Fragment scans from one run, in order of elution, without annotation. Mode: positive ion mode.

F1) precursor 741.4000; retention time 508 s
[{369.183, 9}, {571.220, 4}, {627.285, 30}, {683.349, 100}]

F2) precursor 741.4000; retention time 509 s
[{683.351, 100}]

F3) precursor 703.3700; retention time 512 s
[{189.032, 10}, {190.035, 3}, {241.064, 16}, {242.067, 10}, {243.071, 4}, {245.094, 26}, {246.098, 21}, {247.101, 4}, {302.157, 3}, {401.210, 68}, {402.213, 100}, {403.216, 79}, {477.003, 4}, {703.377, 14}]

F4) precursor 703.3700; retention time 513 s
[{241.070, 3}, {245.108, 3}, {372.181, 3}, {401.278, 71}, {402.243, 100}, {403.211, 46}, {646.347, 6}, {647.358, 6}]

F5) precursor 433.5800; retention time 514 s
[{114.066, 4}, {133.083, 100}, {133.108, 63}]

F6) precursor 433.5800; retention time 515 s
[{133.091, 100}, {416.219, 6}]

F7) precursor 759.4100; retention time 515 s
[{133.086, 3}, {241.063, 5}, {245.094, 9}, {283.264, 26}, {284.268, 8}, {371.199, 6}, {401.210, 100}, {701.359, 51}]

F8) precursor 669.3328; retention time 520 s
[{181.027, 18}, {189.032, 3}, {227.048, 3}, {245.095, 8}, {283.110, 12}, {313.121, 31}, {369.184, 100}, {383.200, 3}, {501.146, 4}, {557.208, 54}, {613.271, 93}, {669.334, 41}]

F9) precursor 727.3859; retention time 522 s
[{405.092, 4}, {427.294, 12}, {511.518, 3}, {589.878, 7}, {595.660, 3}, {607.562, 7}, {613.416, 3}, {621.656, 3}, {623.314, 3}, {628.562, 4}, {651.468, 4}, {664.584, 3}, {667.394, 17}, {668.387, 11}, {669.391, 100}, {671.373, 34}, {683.289, 4}, {691.471, 3}, {697.313, 4}, {701.535, 3}, {707.619, 4}, {709.413, 13}, {710.748, 4}]

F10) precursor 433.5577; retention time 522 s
[{114.066, 4}, {133.083, 100}]

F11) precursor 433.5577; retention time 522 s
[{114.088, 4}, {133.039, 100}, {415.341, 11}]

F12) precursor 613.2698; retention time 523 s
[{181.027, 7}, {189.032, 5}, {227.048, 5}, {245.095, 9}, {283.110, 14}, {313.121, 100}, {327.136, 3}, {369.184, 27}, {501.145, 9}, {557.208, 82}, {613.271, 38}]

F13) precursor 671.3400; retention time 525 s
[{181.027, 23}, {182.030, 5}, {189.032, 4}, {227.047, 3}, {245.095, 8}, {246.098, 4}, {283.110, 10}, {284.114, 7}, {313.121, 24}, {314.125, 22}, {315.126, 5}, {369.184, 63}, {370.187, 89}, {371.190, 25}, {384.203, 3}, {502.150, 4}, {557.209, 15}, {558.212, 54}, {559.214, 26}, {613.270, 11}, {614.275, 100}, {615.277, 56}, {671.340, 31}]

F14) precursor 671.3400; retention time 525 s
[{369.243, 3}, {370.247, 4}, {558.293, 4}, {614.286, 100}, {615.198, 24}]

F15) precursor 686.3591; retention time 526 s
[{326.375, 5}, {330.088, 6}, {429.259, 6}, {431.066, 8}, {433.492, 4}, {445.054, 4}, {451.370, 3}, {459.376, 5}, {467.488, 4}, {468.549, 6}, {477.583, 7}, {496.388, 4}, {517.248, 4}, {535.504, 5}, {563.277, 6}, {571.516, 5}, {572.375, 4}, {585.460, 4}, {601.155, 5}, {609.274, 12}, {612.419, 5}, {620.543, 3}, {625.916, 7}, {626.644, 6}, {627.706, 3}, {628.582, 7}, {630.285, 7}, {633.728, 3}, {642.290, 11}, {644.164, 3}, {651.483, 18}, {654.611, 5}, {655.291, 12}, {668.361, 19}, {669.543, 100}, {678.595, 4}]

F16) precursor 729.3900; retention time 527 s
[{613.430, 6}, {614.355, 6}, {669.460, 29}, {670.427, 55}, {671.389, 100}, {711.419, 7}]

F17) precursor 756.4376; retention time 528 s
[{457.055, 4}, {538.353, 5}, {606.698, 4}, {607.389, 3}, {613.349, 13}, {656.410, 6}, {657.335, 3}, {669.387, 100}, {670.600, 6}, {671.654, 6}, {679.665, 4}, {688.952, 3}, {692.490, 3}, {694.500, 4}, {696.446, 9}, {697.361, 6}, {698.631, 10}, {699.434, 4}, {707.365, 10}, {708.260, 3}, {712.437, 5}, {713.615, 21}, {720.426, 5}, {726.790, 4}, {737.958, 7}, {738.683, 6}, {739.555, 6}, {747.510, 15}, {748.171, 3}]

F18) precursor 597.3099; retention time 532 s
[{137.060, 30}, {184.863, 17}, {283.265, 72}, {295.195, 49}, {331.131, 100}, {338.237, 26}, {339.240, 62}, {340.245, 34}, {353.152, 18}, {353.875, 17}, {355.901, 19}, {375.197, 17}, {387.193, 56}, {434.996, 20}, {542.039, 18}, {567.687, 17}]

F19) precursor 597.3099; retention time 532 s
[{295.147, 21}, {341.221, 10}, {365.433, 10}, {387.207, 42}, {403.479, 9}, {404.498, 10}, {423.469, 7}, {467.359, 12}, {469.116, 7}, {481.305, 11}, {493.349, 7}, {507.479, 10}, {509.311, 15}, {510.861, 7}, {513.228, 10}, {523.360, 9}, {535.320, 8}, {536.454, 18}, {537.346, 44}, {538.272, 8}, {539.236, 41}, {541.283, 12}, {543.343, 9}, {544.458, 9}, {551.324, 14}, {552.015, 8}, {553.325, 19}, {555.278, 9}, {560.931, 18}, {561.536, 19}, {562.522, 9}, {565.394, 11}, {567.115, 10}, {578.421, 41}, {579.414, 100}, {580.464, 46}]

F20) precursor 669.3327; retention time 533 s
[{181.027, 18}, {189.032, 3}, {227.048, 3}, {245.095, 8}, {283.110, 12}, {313.121, 31}, {369.184, 100}, {383.199, 4}, {501.146, 4}, {557.207, 55}, {613.271, 90}, {669.334, 39}]

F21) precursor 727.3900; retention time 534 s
[{184.149, 4}, {253.268, 3}, {292.951, 3}, {357.227, 4}, {363.113, 4}, {367.108, 5}, {383.252, 3}, {396.925, 5}, {425.394, 3}, {449.446, 6}, {457.230, 4}, {462.236, 4}, {473.277, 4}, {497.448, 5}, {499.468, 3}, {509.453, 6}, {537.260, 5}, {544.465, 3}, {555.458, 4}, {569.385, 3}, {571.379, 3}, {579.542, 3}, {597.370, 7}, {608.960, 3}, {615.382, 9}, {625.302, 7}, {642.302, 5}, {653.502, 5}, {659.666, 5}, {665.439, 6}, {667.636, 17}, {669.443, 100}, {695.211, 3}, {701.970, 12}, {709.287, 15}, {717.878, 6}]

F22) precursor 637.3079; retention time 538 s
[{337.025, 7}, {353.189, 8}, {393.088, 17}, {469.119, 5}, {525.180, 40}, {581.243, 100}]

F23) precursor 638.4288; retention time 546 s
[{165.032, 15}, {241.063, 6}, {297.126, 9}, {298.130, 6}, {353.189, 58}, {354.192, 68}, {525.224, 8}, {526.161, 6}, {526.228, 24}, {581.284, 19}, {582.210, 11}, {582.290, 100}]

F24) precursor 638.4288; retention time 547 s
[{353.226, 4}, {354.214, 5}, {526.252, 4}, {581.534, 20}, {582.330, 100}, {638.423, 20}]

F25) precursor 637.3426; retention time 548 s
[{165.032, 15}, {241.063, 8}, {297.126, 12}, {353.189, 100}, {393.088, 6}, {525.160, 8}, {525.227, 22}, {581.219, 15}, {581.287, 90}, {637.345, 100}]

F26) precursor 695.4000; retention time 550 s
[{353.188, 6}, {581.280, 16}, {637.343, 100}, {695.396, 48}]

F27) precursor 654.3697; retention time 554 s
[{569.314, 6}, {594.158, 6}, {596.289, 8}, {597.218, 5}, {636.614, 19}, {637.349, 100}]

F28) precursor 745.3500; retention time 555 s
[{313.291, 4}, {457.284, 4}, {477.444, 3}, {478.399, 3}, {517.319, 4}, {527.214, 3}, {557.307, 4}, {587.338, 4}, {595.346, 4}, {615.420, 8}, {616.714, 4}, {625.424, 6}, {641.018, 5}, {657.562, 6}, {658.797, 3}, {659.547, 7}, {660.453, 19}, {661.328, 5}, {671.283, 4}, {674.614, 4}, {677.507, 4}, {685.419, 26}, {686.409, 12}, {687.342, 23}, {689.347, 12}, {701.433, 38}, {702.598, 45}, {703.470, 4}, {706.518, 3}, {709.568, 8}, {710.492, 9}, {713.669, 6}, {720.310, 9}, {727.519, 100}, {728.645, 60}, {734.863, 4}]

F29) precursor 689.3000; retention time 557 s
[{198.993, 8}, {200.990, 17}, {331.087, 6}, {332.091, 6}, {333.084, 20}, {387.150, 12}, {388.153, 17}, {389.147, 59}, {520.115, 4}, {521.109, 14}, {575.175, 5}, {576.178, 24}, {577.172, 78}, {631.235, 3}, {632.240, 30}, {633.235, 100}, {689.299, 23}]

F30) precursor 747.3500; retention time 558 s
[{184.107, 10}, {273.803, 19}, {285.358, 10}, {333.771, 13}, {457.199, 13}, {459.052, 10}, {485.395, 11}, {518.278, 11}, {547.419, 17}, {588.352, 14}, {608.552, 15}, {613.067, 31}, {616.550, 10}, {631.287, 12}, {632.270, 19}, {641.800, 12}, {644.359, 18}, {649.770, 11}, {657.557, 13}, {662.161, 10}, {665.459, 17}, {667.236, 9}, {669.349, 24}, {685.317, 18}, {687.223, 75}, {688.211, 45}, {690.368, 11}, {701.792, 12}, {703.320, 16}, {715.480, 12}, {721.884, 26}, {728.608, 19}, {729.642, 78}, {730.347, 100}, {730.952, 9}, {739.028, 34}]

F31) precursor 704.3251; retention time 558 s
[{631.342, 3}, {686.666, 12}, {687.336, 100}, {695.503, 3}]

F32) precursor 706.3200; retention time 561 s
[{108.105, 77}, {132.033, 67}, {148.860, 74}, {157.976, 90}, {165.967, 76}, {184.076, 94}, {235.898, 76}, {251.187, 79}, {302.083, 68}, {330.844, 100}, {330.902, 71}, {337.000, 100}, {392.775, 88}, {446.290, 87}, {485.371, 76}, {574.235, 87}, {590.274, 70}]

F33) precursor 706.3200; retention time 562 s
[{359.284, 3}, {433.287, 3}, {576.006, 7}, {577.254, 9}, {590.115, 3}, {612.260, 3}, {620.889, 9}, {622.235, 4}, {630.725, 3}, {633.349, 4}, {643.170, 4}, {644.349, 4}, {645.685, 5}, {646.393, 12}, {647.400, 5}, {648.400, 5}, {650.407, 4}, {662.497, 3}, {663.371, 4}, {671.583, 7}, {674.206, 3}, {688.314, 15}, {689.356, 100}, {697.479, 3}]

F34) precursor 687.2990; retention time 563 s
[{198.993, 22}, {239.047, 3}, {331.087, 26}, {387.150, 68}, {519.112, 15}, {575.174, 80}, {631.237, 100}, {687.300, 22}]

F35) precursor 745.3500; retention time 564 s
[{265.271, 8}, {325.341, 5}, {331.346, 5}, {409.220, 4}, {413.100, 4}, {459.115, 6}, {466.183, 3}, {469.184, 3}, {477.386, 4}, {485.324, 4}, {533.469, 4}, {578.757, 5}, {615.323, 6}, {639.577, 6}, {645.948, 6}, {655.336, 5}, {660.275, 11}, {661.156, 4}, {669.593, 8}, {671.173, 7}, {676.594, 6}, {678.866, 6}, {679.642, 3}, {682.828, 5}, {685.472, 34}, {686.530, 8}, {687.244, 5}, {688.156, 6}, {701.008, 6}, {709.853, 4}, {710.479, 4}, {712.463, 4}, {715.125, 4}, {726.005, 5}, {727.500, 100}, {728.589, 63}]

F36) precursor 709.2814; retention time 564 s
[{463.166, 2}, {651.322, 25}, {709.281, 100}]

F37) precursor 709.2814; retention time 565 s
[{624.236, 6}, {649.300, 17}, {650.324, 5}, {651.401, 100}, {652.452, 21}, {659.440, 13}, {665.410, 7}, {673.362, 5}, {679.543, 5}, {690.591, 9}, {691.464, 22}, {692.528, 7}]

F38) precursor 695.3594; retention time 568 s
[{99.933, 3}, {112.108, 4}, {184.074, 100}, {185.078, 11}, {234.862, 3}, {250.183, 3}, {307.677, 3}, {337.287, 3}, {367.927, 3}, {430.314, 4}, {434.005, 3}, {457.196, 13}, {471.161, 4}, {484.569, 4}, {621.391, 5}, {637.302, 20}, {677.399, 4}]

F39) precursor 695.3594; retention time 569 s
[{184.050, 100}, {295.065, 9}, {309.261, 9}, {365.236, 7}, {437.107, 7}, {439.159, 9}, {457.227, 10}, {467.296, 6}, {472.506, 6}, {510.321, 6}, {516.352, 6}, {521.246, 9}, {535.335, 9}, {549.193, 8}, {563.164, 7}, {565.395, 11}, {589.088, 11}, {591.424, 9}, {595.072, 6}, {597.215, 7}, {607.302, 6}, {610.083, 7}, {616.836, 6}, {619.213, 6}, {621.356, 21}, {635.189, 39}, {637.281, 40}, {639.367, 15}, {649.476, 7}, {651.434, 13}, {657.110, 17}, {663.787, 7}, {665.509, 9}, {677.317, 73}, {678.299, 9}, {686.785, 14}]

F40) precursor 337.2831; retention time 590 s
[{109.124, 1}, {123.101, 2}, {127.093, 2}, {137.104, 2}, {151.126, 2}, {165.035, 1}, {167.134, 1}, {169.126, 1}, {179.182, 2}, {181.106, 2}, {191.123, 2}, {207.241, 1}, {209.219, 1}, {221.051, 1}, {231.891, 1}, {237.136, 1}, {249.096, 5}, {259.141, 2}, {261.194, 2}, {262.237, 14}, {263.168, 2}, {275.220, 3}, {277.135, 7}, {279.060, 7}, {281.234, 1}, {288.211, 4}, {291.124, 4}, {293.179, 2}, {295.154, 4}, {301.167, 6}, {302.149, 1}, {307.702, 1}, {309.334, 1}, {319.223, 33}, {320.235, 4}, {337.282, 100}]

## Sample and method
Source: Homo sapiens
MS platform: LTQ Velos ETD
Sample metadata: clinical group: reference population, no known metabolic disease; material: cerebrospinal fluid; method: LC-MS/MS lipidomics, positive mode
Study: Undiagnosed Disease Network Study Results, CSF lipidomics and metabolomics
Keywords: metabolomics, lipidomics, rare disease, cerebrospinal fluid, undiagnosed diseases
